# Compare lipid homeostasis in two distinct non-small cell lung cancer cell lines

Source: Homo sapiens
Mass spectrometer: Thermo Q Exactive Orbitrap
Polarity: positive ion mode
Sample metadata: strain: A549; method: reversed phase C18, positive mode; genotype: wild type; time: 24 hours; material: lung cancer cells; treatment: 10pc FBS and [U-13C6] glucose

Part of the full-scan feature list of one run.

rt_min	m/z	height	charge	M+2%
13.09	511.397	1.2e6	1	-
13.09	848.658	1.1e6	-	-
13.09	667.614	8.5e5	1	-
13.09	801.649	6.6e5	-	-
13.09	709.580	5.7e5	1	53
13.09	721.620	4.5e5	1	-
13.09	844.584	4.1e5	1	-
13.09	538.491	3.5e5	-	-
13.09	720.618	3.2e5	-	-
13.09	692.522	2.7e5	1	-
13.09	342.299	2.7e5	-	-
13.09	729.648	2.6e5	-	-
13.11	615.496	6.5e5	1	-
13.11	723.630	2.8e5	-	-
13.11	687.567	2.6e5	-	-
13.12	758.588	1.5e6	-	-
13.12	777.556	1.4e6	-	-
13.12	798.540	8.1e5	-	-
13.12	825.614	5.2e5	1	-
13.13	735.438	2.0e6	1	-
13.13	782.566	8.7e5	1	21
13.13	740.393	7.1e5	1	-
13.13	893.674	6.4e5	1	-
13.13	915.653	2.4e5	1	-
13.15	711.381	2.4e6	1	-
13.15	840.648	1.9e6	-	-
13.15	843.657	1.5e6	1	85
13.15	903.820	1.3e6	-	-
13.15	864.646	1.0e6	1	72
13.15	907.773	9.8e5	1	29
13.15	895.681	8.8e5	1	68
13.15	716.336	8.4e5	1	-
13.15	827.622	6.4e5	1	43
13.15	890.663	4.8e5	1	-
13.15	498.384	4.2e5	-	-
13.15	393.297	3.4e5	-	-
13.15	575.503	3.3e5	1	-
13.15	787.587	2.5e5	-	-
13.16	587.548	2.9e6	1	-
13.16	748.621	2.5e6	1	15
13.16	751.631	1.9e6	1	44
13.16	759.657	1.0e6	-	-
13.16	824.611	9.2e5	-	-
13.16	760.664	8.7e5	-	-
13.16	757.650	7.2e5	1	-
13.16	624.615	4.9e5	1	-
13.16	767.686	3.9e5	-	-
13.16	771.700	3.0e5	-	-
13.16	859.515	2.4e5	-	-
13.18	774.539	3.4e6	1	-
13.18	802.632	2.6e6	1	35
13.18	805.642	1.8e6	-	-
13.18	741.612	1.6e6	1	95
13.18	761.665	1.3e6	1	74
13.18	745.626	1.2e6	1	-
13.18	820.738	1.2e6	1	-
13.18	589.555	1.0e6	1	-
13.18	740.609	9.2e5	-	-
13.18	738.604	7.4e5	-	-
13.18	770.605	7.1e5	-	-
13.18	765.677	6.0e5	1	-
13.18	462.297	3.2e5	-	-
13.18	773.703	3.1e5	1	71
13.18	781.637	2.9e5	-	-
13.18	339.289	2.8e5	-	-
13.18	392.292	2.7e5	-	-
13.18	592.565	2.5e5	-	-
13.19	854.679	1.2e6	1	69
13.19	807.649	1.2e6	1	-
13.19	739.605	1.2e6	-	-
13.19	842.654	1.2e6	-	-
13.19	825.691	1.1e6	1	-
13.19	841.651	9.4e5	-	-
13.19	847.671	9.3e5	-	-
13.19	747.637	6.2e5	-	-
13.19	832.497	6.1e5	1	32
13.21	610.540	2.3e6	1	8
13.21	605.584	1.4e6	1	-
13.21	802.574	1.1e6	1	-
13.21	858.693	5.9e5	1	-
13.21	299.258	5.0e5	-	-
13.21	346.333	4.8e5	-	-
13.21	824.555	3.6e5	-	-
13.21	663.565	3.0e5	-	-
13.22	805.584	1.2e6	1	68
13.22	570.547	1.1e6	1	-
13.22	787.613	9.3e5	-	-
13.22	664.623	5.2e5	-	-
13.22	668.522	3.1e5	-	-
13.22	852.689	3.0e5	-	-
13.22	829.572	2.6e5	-	-
13.22	860.703	2.5e5	-	-
13.24	704.615	2.8e5	-	-
13.24	1158.785	2.5e5	-	-
13.25	794.603	1.7e6	1	-
13.25	806.646	1.4e6	-	-
13.25	853.689	4.1e5	-	-
13.25	822.746	3.2e5	-	-
13.25	603.495	3.1e5	-	-
13.25	851.685	2.8e5	-	-
13.25	563.503	2.7e5	-	-
13.25	766.652	2.6e5	-	-
13.25	926.816	2.5e5	-	-
13.27	1202.335	3.3e6	1	-
13.27	902.817	2.2e6	-	-
13.27	816.685	1.2e6	-	-
13.27	737.603	1.0e6	-	-
13.27	784.666	9.4e5	1	-
13.27	261.088	4.0e5	-	-
13.27	850.628	4.0e5	-	-
13.27	772.677	3.9e5	-	-
13.27	1244.357	3.3e5	1	-
13.27	850.678	3.0e5	-	-
13.27	774.682	2.8e5	-	-
13.28	758.598	5.1e5	-	-
13.28	779.574	3.6e5	-	-
13.28	1247.355	3.0e5	-	-
13.29	798.600	2.7e6	1	25
13.29	819.683	2.5e6	-	-
13.29	818.680	2.2e6	-	-
13.29	821.692	2.1e6	1	79
13.29	828.649	9.3e5	1	52
13.29	827.713	8.0e5	1	64
13.29	831.657	5.2e5	-	-
13.29	832.736	4.0e5	-	-
13.29	803.618	3.4e5	-	-
13.29	823.594	2.8e5	-	-
13.29	905.829	2.4e5	-	-
13.31	805.729	2.2e6	1	78
13.31	867.609	1.9e6	1	58
13.31	891.653	1.4e6	1	-
13.31	804.589	1.2e6	-	-
13.31	820.582	9.6e5	1	-
13.31	894.754	7.4e5	1	-
13.31	871.618	5.0e5	-	-
13.31	687.633	4.6e5	-	-
13.31	815.761	3.8e5	-	-
13.31	842.564	3.7e5	-	-
13.31	826.573	3.5e5	-	-
13.31	925.566	3.3e5	-	-
13.31	823.663	3.0e5	-	-
13.31	873.626	2.9e5	-	-
13.31	792.564	2.8e5	-	-
13.31	927.568	2.6e5	-	-
13.32	801.683	1.4e6	-	-
13.32	811.748	1.2e6	1	-
13.32	1012.726	9.9e5	1	-
13.32	832.661	9.7e5	1	36
13.32	826.626	3.8e5	-	-
13.32	990.744	3.7e5	-	-
13.32	648.627	3.6e5	-	-
13.32	782.664	3.5e5	-	-
13.32	413.311	2.8e5	-	-
13.32	1018.745	2.5e5	-	-
13.32	383.315	2.5e5	-	-
13.34	796.618	2.5e6	1	-
13.34	799.632	8.1e5	1	-
13.34	786.676	4.5e5	-	-
13.34	783.666	4.1e5	-	-
13.34	630.617	3.4e5	1	-
13.34	748.581	2.8e5	-	-
13.35	846.635	6.0e5	1	-
13.35	768.589	4.6e5	-	-
13.37	855.654	4.2e5	-	-
13.37	301.141	3.3e5	-	-
13.37	925.697	2.7e5	-	-
13.38	851.639	2.0e6	1	34
13.38	778.574	6.9e5	-	-
13.38	426.319	5.8e5	2	-
13.38	836.167	5.3e5	-	-
13.38	921.685	4.5e5	-	-
13.38	1177.782	4.1e5	1	-
13.38	872.729	3.8e5	-	-
13.38	923.693	3.1e5	-	-
13.38	895.127	3.0e5	-	-
13.40	917.669	3.0e6	1	32
13.40	851.719	2.2e6	1	52
13.40	756.590	1.8e6	-	-
13.40	833.751	1.4e6	1	-
13.40	802.684	1.3e6	-	-
13.40	600.520	1.3e6	-	-
13.40	920.642	1.2e6	1	37
13.40	866.662	8.7e5	1	66
13.40	871.679	8.4e5	1	-
13.40	869.671	6.9e5	1	-
13.40	903.656	6.4e5	1	62
13.40	999.672	5.9e5	1	-
13.40	899.644	5.8e5	1	91
13.40	857.651	5.1e5	1	61
13.40	907.669	3.1e5	-	-
13.40	927.702	3.0e5	-	-
13.41	802.572	2.4e6	1	-
13.41	790.630	1.4e6	-	-
13.41	796.660	8.5e5	1	-
13.41	794.644	8.2e5	-	-
13.41	698.255	6.4e5	1	44
13.41	824.554	4.9e5	1	-
13.41	951.581	4.8e5	1	92
13.41	634.612	4.6e5	-	-
13.41	919.881	3.0e5	1	-
13.41	911.647	3.0e5	-	-
13.41	761.611	2.5e5	-	-
13.41	516.208	2.5e5	-	-
13.42	795.648	1.0e6	-	-
13.42	807.689	5.8e5	1	-
13.42	827.664	3.8e5	-	-
13.42	427.322	3.5e5	-	-
13.42	333.334	2.6e5	-	-
13.44	822.634	9.1e5	1	-
13.44	803.679	8.8e5	1	87
13.44	801.664	6.9e5	-	-
13.44	873.686	4.3e5	-	-
13.44	799.663	4.3e5	-	-
13.44	888.645	3.0e5	-	-
13.45	939.848	1.4e6	1	28
13.45	961.830	3.4e5	-	-
13.48	316.283	1.8e6	1	-
13.48	606.546	1.3e6	1	65
13.48	614.572	1.0e6	1	-
13.48	326.317	9.2e5	1	-
13.48	324.310	8.2e5	-	-
13.48	562.540	8.2e5	-	-
13.48	599.584	8.0e5	1	71
13.48	568.560	6.6e5	1	-
13.48	611.562	6.4e5	-	-
13.48	616.579	5.7e5	1	-
13.48	603.596	5.6e5	1	-
13.48	589.550	5.5e5	1	-
13.48	563.543	5.5e5	-	-
13.48	607.610	4.9e5	1	-
13.48	598.580	4.5e5	-	-
13.48	618.586	4.3e5	-	-
13.48	611.624	3.8e5	-	-
13.48	605.603	3.7e5	-	-
13.48	599.522	3.6e5	-	-
13.48	598.519	3.4e5	-	-
13.48	330.330	3.2e5	-	-
13.48	578.594	2.8e5	-	-
13.48	870.633	2.5e5	-	-
13.50	604.539	1.4e6	1	-
13.50	313.273	1.3e6	1	-
13.50	594.505	1.3e6	1	32
13.50	602.532	1.2e6	-	-
13.50	564.546	9.7e5	1	-
13.50	603.535	8.4e5	-	-
13.50	586.540	8.1e5	-	-
13.50	554.513	8.0e5	1	21
13.50	566.552	8.0e5	1	-
13.50	612.566	8.0e5	1	-
13.50	610.559	7.4e5	-	-
13.50	601.524	7.2e5	-	-
13.50	328.323	6.9e5	-	-
13.50	597.577	6.1e5	-	-
13.50	570.566	6.1e5	1	-
13.50	572.573	5.7e5	-	-
13.50	574.580	5.4e5	-	-
13.50	322.303	5.3e5	-	-
13.50	560.533	4.9e5	-	-
13.50	609.617	4.4e5	1	-
13.50	576.587	4.3e5	-	-
13.50	325.313	4.0e5	-	-
13.50	595.569	3.9e5	-	-
13.50	573.577	3.7e5	-	-
13.50	561.537	3.6e5	-	-
13.50	575.584	3.3e5	-	-
13.50	323.307	3.2e5	-	-
13.50	596.573	3.0e5	-	-
13.50	558.527	2.8e5	-	-
13.50	606.606	2.7e5	-	-
13.50	607.469	2.6e5	-	-
13.50	784.636	2.5e5	-	-
13.51	591.495	2.8e6	1	11
13.51	673.589	1.2e6	1	15
13.51	799.592	6.0e5	1	70
13.51	828.589	3.9e5	1	-
13.51	786.640	3.2e5	-	-
13.53	777.610	1.4e6	1	95
13.53	796.582	1.1e6	1	-
13.53	806.606	9.9e5	1	29
13.53	1370.382	7.5e5	1	45
13.53	781.625	5.9e5	-	-
13.53	602.488	5.4e5	-	-
13.53	1368.383	4.9e5	1	-
13.53	391.284	4.2e5	-	-
13.53	818.566	3.6e5	-	-
13.53	809.616	3.4e5	-	-
13.53	811.624	3.0e5	-	-
13.53	785.640	2.4e5	-	-
13.54	786.685	3.1e5	-	-
13.57	649.660	1.4e6	1	-
13.57	744.590	5.7e5	1	-
13.57	881.518	3.9e5	-	-
13.57	737.397	3.8e5	-	-
13.57	815.556	2.5e5	-	-
13.58	824.649	2.5e6	1	-
13.58	838.629	2.3e6	1	-
13.58	686.628	1.3e6	-	-
13.58	840.639	1.1e6	-	-
13.58	848.653	1.0e6	1	-
13.58	846.631	7.1e5	-	-
13.58	788.308	5.4e5	-	-
13.58	1437.713	5.0e5	-	-
13.58	753.424	4.6e5	-	-
13.58	371.315	3.4e5	-	-
13.58	909.778	2.7e5	-	-
13.58	937.943	2.6e5	-	-
13.58	935.936	2.5e5	-	-
13.58	727.681	2.5e5	-	-
13.60	829.691	2.3e6	1	-
13.60	827.685	1.8e6	-	-
13.60	841.639	1.6e6	1	87
13.60	826.681	1.4e6	-	-
13.60	820.740	1.4e6	1	34
13.60	881.836	1.0e6	1	-
13.60	825.684	9.8e5	-	-
13.60	800.654	9.0e5	1	-
13.60	845.654	8.6e5	-	-
13.60	708.371	6.7e5	-	-
13.60	904.825	6.1e5	1	-
13.60	885.788	5.7e5	-	-
13.60	340.004	5.3e5	-	-
13.60	921.515	5.2e5	1	44
13.60	852.676	4.6e5	-	-
13.60	882.525	4.1e5	1	-
13.60	351.361	3.9e5	-	-
13.60	864.801	3.7e5	-	-
13.60	874.786	3.7e5	-	-
13.60	579.580	3.7e5	-	-
13.60	858.709	3.4e5	-	-
13.60	430.888	2.9e5	-	-
13.60	806.339	2.7e5	-	-
13.60	739.412	2.7e5	-	-
13.60	905.888	2.7e5	-	-
13.60	917.558	2.6e5	-	-
13.60	331.248	2.4e5	-	-
13.60	432.885	2.4e5	-	-
13.61	839.700	3.0e6	1	34
13.61	861.679	1.1e6	1	43
13.61	548.503	6.1e5	1	-
13.61	553.458	3.7e5	-	-
13.63	691.610	1.9e6	1	15
13.63	782.723	8.8e5	1	-
13.63	686.655	8.6e5	1	-
13.63	916.555	2.4e5	-	-
13.64	728.677	8.8e5	1	-
13.64	803.628	5.3e5	1	97
13.64	678.640	3.5e5	1	-
13.64	807.642	2.5e5	-	-
13.66	342.299	2.0e6	1	16
13.66	628.548	2.0e6	1	-
13.66	588.555	1.0e6	-	-
13.66	799.716	1.0e6	1	96
13.66	624.595	9.8e5	-	-
13.66	590.562	9.5e5	1	-
13.66	634.568	8.1e5	-	-
13.66	797.709	8.0e5	1	-
13.66	803.729	6.7e5	1	70
13.66	594.576	4.2e5	-	-
13.66	869.624	3.5e5	1	84
13.66	322.303	3.5e5	-	-
13.66	807.744	3.5e5	-	-
13.66	893.671	3.4e5	-	-
13.66	794.642	3.3e5	-	-
13.66	631.618	3.2e5	-	-
13.66	608.571	2.6e5	-	-
13.67	617.511	2.9e6	1	18
13.67	615.565	2.6e6	1	28
13.67	612.556	2.1e6	1	23
13.67	630.555	1.8e6	1	85
13.67	580.528	1.6e6	1	29
13.67	623.592	1.5e6	-	-
13.67	625.599	1.3e6	1	85
13.67	793.697	1.2e6	1	70
13.67	626.541	1.1e6	-	-
13.67	621.585	9.8e5	-	-
13.67	627.545	9.6e5	-	-
13.67	622.588	7.3e5	-	-
13.67	629.611	7.2e5	-	-
13.67	592.569	6.6e5	1	-
13.67	624.535	6.5e5	-	-
13.67	625.538	6.4e5	-	-
13.67	589.559	6.4e5	-	-
13.67	619.579	5.3e5	-	-
13.67	620.581	4.8e5	-	-
13.67	587.552	4.7e5	-	-
13.67	822.600	4.3e5	1	-
13.67	636.495	3.9e5	-	-
13.67	636.575	3.8e5	-	-
13.67	598.540	3.7e5	-	-
13.67	640.590	3.4e5	-	-
13.67	585.546	3.3e5	-	-
13.67	584.542	3.2e5	-	-
13.67	595.528	2.5e5	-	-
13.67	642.599	2.5e5	-	-
13.67	638.582	2.4e5	-	-
13.68	339.289	1.1e6	1	-
13.68	633.485	2.8e5	-	-
13.68	633.624	2.6e5	-	-
13.70	577.518	1.8e6	1	17
13.70	800.617	1.5e6	1	41
